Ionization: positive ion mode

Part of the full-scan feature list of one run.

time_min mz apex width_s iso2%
8.26 228.202 3.8e1 14 -
8.30 137.968 4.8e1 117 -
8.31 186.961 4.1e1 13 -
8.37 138.983 6.0e1 26 -
8.37 140.996 4.5e1 10 -
8.45 117.963 8.1e1 227 -
8.45 101.967 4.1e1 45 -
8.48 140.957 5.1e1 38 -
8.50 158.965 8.3e1 121 -
8.50 113.966 5.9e1 46 -
8.50 140.953 3.2e1 9 -
8.52 154.971 3.0e1 51 -
8.57 140.995 4.9e1 6 -
8.57 141.965 4.2e1 14 -
8.62 111.020 1.8e2 6 -
8.62 112.019 6.0e1 6 -
8.64 133.978 3.7e1 30 -
8.74 187.928 3.5e1 9 -
8.81 100.510 2.7e2 503 -
8.81 112.018 5.9e1 4 -
8.81 101.011 4.4e1 225 -
8.89 141.962 4.8e1 57 -
8.89 101.969 4.1e1 19 -
8.93 111.020 1.2e2 4 -
8.93 140.996 4.7e1 12 -
8.98 490.121 4.2e1 17 -
8.99 467.238 4.9e1 16 -
8.99 369.176 3.8e1 16 -
8.99 140.954 3.5e1 37 -
9.06 112.018 5.1e1 4 -
9.08 489.262 4.4e1 17 -
9.10 267.127 7.8e1 16 -
9.10 140.960 4.7e1 6 -
9.10 281.103 4.2e1 12 -
9.11 474.256 2.1e2 16 8
9.11 488.270 7.7e1 14 -
9.11 790.393 6.9e1 14 -
9.11 491.111 6.9e1 18 -
9.11 486.105 4.8e1 11 -
9.11 222.052 3.7e1 11 -
